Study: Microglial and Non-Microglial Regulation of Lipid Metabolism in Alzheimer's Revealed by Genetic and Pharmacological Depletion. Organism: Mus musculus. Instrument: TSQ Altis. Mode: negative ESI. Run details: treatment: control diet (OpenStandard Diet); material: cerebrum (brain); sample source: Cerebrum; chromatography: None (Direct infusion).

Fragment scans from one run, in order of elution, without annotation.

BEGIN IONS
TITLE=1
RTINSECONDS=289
513.583 18
521.537 24
539.667 10
547.250 22
550.562 51
551.533 69
564.625 52
592.500 24
596.921 10
605.002 100
700.442 44
701.500 7
703.252 41
705.750 28
747.083 8
821.167 6
867.000 26
END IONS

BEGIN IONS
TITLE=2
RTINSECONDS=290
539.500 3
540.167 7
550.462 18
564.500 100
565.090 3
566.918 7
592.500 5
606.921 11
631.335 7
646.703 27
647.750 4
655.167 3
659.250 6
661.751 6
662.917 8
672.335 11
674.667 6
684.335 28
695.500 5
700.447 6
705.083 3
710.167 7
717.417 8
718.750 3
766.917 12
864.422 3
END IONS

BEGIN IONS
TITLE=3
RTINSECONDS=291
550.417 18
551.000 8
564.372 100
565.588 30
635.503 37
636.917 12
646.668 16
658.917 31
676.750 34
678.500 46
689.500 23
690.584 25
692.751 79
699.750 9
718.333 8
721.084 21
724.500 14
726.936 8
735.171 45
738.750 45
745.000 4
759.333 6
762.417 27
777.000 7
812.167 41
818.667 24
824.500 25
869.583 6
END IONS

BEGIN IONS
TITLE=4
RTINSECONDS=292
502.750 6
505.406 42
518.167 18
539.253 6
550.409 29
563.751 4
564.646 65
565.481 100
577.667 78
588.838 14
675.417 22
679.205 20
689.917 58
700.429 36
714.917 26
716.421 9
718.671 45
723.426 42
726.333 19
727.167 17
732.608 7
734.753 10
813.917 26
819.922 12
834.598 6
841.842 9
857.001 10
885.000 7
END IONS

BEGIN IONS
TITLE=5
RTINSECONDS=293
509.642 11
510.834 23
525.501 28
537.256 17
550.500 22
551.667 22
564.476 100
633.381 40
643.083 4
646.833 5
647.674 16
657.334 7
669.168 5
675.753 40
683.833 5
687.333 11
692.583 4
713.667 5
718.645 13
732.962 6
742.251 10
761.417 18
762.501 20
766.167 54
819.168 9
END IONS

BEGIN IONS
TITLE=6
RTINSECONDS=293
550.544 61
551.833 6
563.667 7
564.565 60
566.290 40
582.833 16
629.000 8
654.835 37
689.085 78
699.174 22
700.333 15
705.585 38
707.084 100
738.667 23
761.583 20
764.483 11
779.333 13
780.922 29
783.087 24
786.500 92
798.167 26
799.333 18
809.500 7
818.667 6
822.417 4
826.083 4
843.167 46
849.250 25
END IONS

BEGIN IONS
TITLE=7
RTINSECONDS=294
538.501 7
545.168 9
546.256 5
550.573 27
551.500 12
564.431 100
565.397 46
619.258 5
646.667 18
657.501 22
664.750 7
701.418 50
702.002 21
710.167 38
716.124 25
725.250 22
733.250 3
753.093 14
755.250 7
760.083 3
769.167 7
772.333 2
786.333 5
787.583 2
810.333 47
824.833 2
831.214 21
END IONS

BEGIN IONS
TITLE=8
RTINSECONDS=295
550.704 5
551.667 13
564.525 100
566.633 17
574.836 27
591.334 6
592.917 3
597.000 4
606.833 4
614.917 6
645.172 4
652.250 4
653.084 31
661.167 12
674.933 8
749.750 5
753.263 7
755.250 5
761.419 9
762.833 4
774.250 6
774.833 14
802.037 12
807.083 21
821.107 18
825.087 15
849.918 67
857.333 3
END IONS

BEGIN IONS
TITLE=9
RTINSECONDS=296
508.333 26
508.833 5
541.335 18
550.316 19
553.339 6
556.917 33
564.414 100
565.670 28
574.500 26
592.753 13
594.167 4
599.918 11
620.917 7
646.837 6
700.672 12
716.506 19
762.169 14
764.417 11
768.250 36
820.335 14
839.670 5
END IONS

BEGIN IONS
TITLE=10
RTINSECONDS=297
550.750 9
557.337 44
560.250 28
564.397 100
565.583 22
566.833 18
636.417 17
644.250 12
671.750 4
675.417 23
800.167 8
821.920 17
834.583 86
857.750 100
862.250 43
END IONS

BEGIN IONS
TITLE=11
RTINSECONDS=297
521.000 40
523.417 39
536.678 9
543.583 16
550.560 22
564.597 72
565.583 30
580.926 21
613.583 43
628.084 33
644.000 11
646.583 19
673.418 13
682.250 63
700.750 7
702.333 3
716.417 8
732.667 15
738.585 26
757.333 8
762.752 100
773.500 10
805.167 25
807.753 64
817.333 7
836.500 46
866.167 13
868.833 3
END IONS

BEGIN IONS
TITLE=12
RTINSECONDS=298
550.583 20
564.653 100
575.250 4
577.833 9
580.322 10
592.833 25
595.173 56
617.084 29
617.917 11
619.833 6
637.250 4
660.667 25
666.917 3
682.083 3
683.092 8
695.201 5
701.667 17
714.833 13
716.083 15
731.333 10
762.750 78
763.500 12
764.083 5
771.167 13
779.252 13
799.500 29
862.250 2
END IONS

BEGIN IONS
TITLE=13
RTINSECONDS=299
550.429 34
555.083 9
564.401 100
565.833 12
652.000 19
667.008 4
701.764 7
711.833 6
END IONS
